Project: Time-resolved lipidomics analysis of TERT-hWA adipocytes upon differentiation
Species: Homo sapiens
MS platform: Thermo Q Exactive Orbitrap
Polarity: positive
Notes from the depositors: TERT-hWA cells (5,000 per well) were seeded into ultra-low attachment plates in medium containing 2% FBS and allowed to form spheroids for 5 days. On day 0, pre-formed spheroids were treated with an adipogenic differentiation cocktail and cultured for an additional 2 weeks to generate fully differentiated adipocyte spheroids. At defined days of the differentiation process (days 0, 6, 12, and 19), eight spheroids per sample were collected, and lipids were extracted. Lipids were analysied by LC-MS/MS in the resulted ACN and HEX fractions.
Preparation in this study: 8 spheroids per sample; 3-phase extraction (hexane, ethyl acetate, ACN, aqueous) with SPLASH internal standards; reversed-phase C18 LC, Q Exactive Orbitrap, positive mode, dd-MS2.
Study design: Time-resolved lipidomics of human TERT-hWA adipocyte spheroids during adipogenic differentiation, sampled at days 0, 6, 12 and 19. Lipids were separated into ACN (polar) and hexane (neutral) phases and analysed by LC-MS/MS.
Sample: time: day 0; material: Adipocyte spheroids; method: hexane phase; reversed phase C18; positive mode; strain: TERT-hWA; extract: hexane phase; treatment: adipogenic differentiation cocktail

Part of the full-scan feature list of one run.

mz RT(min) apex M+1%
385.235 23.12 6.5e4 -
686.440 23.12 5.9e4 -
832.242 23.12 5.8e4 -
421.889 23.12 5.8e4 -
381.341 23.12 5.6e4 -
334.332 23.12 5.4e4 -
372.136 23.12 5.2e4 -
364.175 23.12 4.5e4 -
857.758 23.17 2.0e5 67
308.941 23.21 4.8e4 -
463.132 23.21 4.5e4 -
866.819 23.25 5.2e4 -
651.868 23.30 1.2e5 -
577.540 23.30 7.4e4 -
316.212 23.30 5.1e4 -
892.834 23.34 1.8e5 67
898.794 23.34 7.2e4 -
810.753 23.34 5.6e4 -
271.033 23.39 8.7e4 -
325.221 23.39 8.1e4 -
897.790 23.39 7.8e4 -
309.284 23.39 5.5e4 -
327.382 23.39 5.2e4 -
300.217 23.39 5.2e4 -
358.251 23.43 4.1e4 -
311.295 23.48 5.4e4 -
480.159 23.48 5.2e4 -
288.217 23.48 5.0e4 -
339.178 23.48 4.7e4 -
279.180 23.52 5.3e4 -
262.051 23.52 4.8e4 -
932.866 23.57 2.0e5 66
937.821 23.57 6.6e4 -
429.320 23.57 6.1e4 -
265.105 23.57 5.7e4 -
399.179 23.57 4.8e4 -
301.163 23.61 5.9e4 -
481.285 23.61 4.8e4 -
866.820 23.66 1.1e5 77
399.250 23.66 5.6e4 -
405.264 23.66 4.5e4 -
369.298 23.66 4.4e4 -
298.246 23.70 5.6e4 -
295.190 23.70 5.2e4 -
353.230 23.70 5.1e4 -
346.032 23.70 5.0e4 -
323.182 23.70 4.4e4 -
538.146 23.70 4.3e4 -
613.184 23.74 5.1e4 -
267.232 23.79 5.3e4 -
276.145 23.79 5.2e4 -
516.427 23.79 4.5e4 -
911.805 23.83 2.0e5 59
666.688 23.83 5.0e4 -
291.157 23.83 4.9e4 -
355.173 23.88 4.9e4 -
378.322 23.88 4.5e4 -
351.178 23.92 5.6e4 -
832.242 23.92 4.8e4 -
493.445 23.97 5.7e4 -
353.194 23.97 4.4e4 -
300.254 24.01 4.6e4 -
330.264 24.01 4.5e4 -
468.816 24.05 7.5e4 -
820.778 24.05 5.0e4 -
389.269 24.10 5.2e4 -
369.298 24.10 4.8e4 -
585.451 24.10 4.7e4 -
460.307 24.14 5.4e4 -
454.293 24.14 4.5e4 -
885.790 24.19 1.1e5 -
538.801 24.19 6.0e4 -
329.211 24.19 5.6e4 -
267.269 24.19 4.9e4 -
269.075 24.23 6.8e4 -
289.178 24.23 5.6e4 -
555.178 24.23 5.4e4 -
405.264 24.23 5.2e4 -
291.157 24.28 5.0e4 -
441.211 24.28 4.9e4 -
284.331 24.32 6.4e4 -
399.250 24.32 5.8e4 -
594.603 24.32 5.8e4 -
626.213 24.32 5.6e4 -
355.282 24.32 5.4e4 -
413.324 24.32 4.7e4 -
292.176 24.32 4.2e4 -
777.813 24.37 6.3e4 -
316.212 24.37 5.7e4 -
300.217 24.37 5.4e4 -
886.767 24.37 5.4e4 -
338.342 24.37 4.8e4 -
389.269 24.37 4.4e4 -
346.032 24.37 4.3e4 -
257.212 24.37 4.3e4 -
300.181 24.46 5.5e4 -
399.179 24.46 5.3e4 -
359.206 24.55 6.8e4 -
906.825 24.59 7.7e4 -
751.563 24.59 6.0e4 -
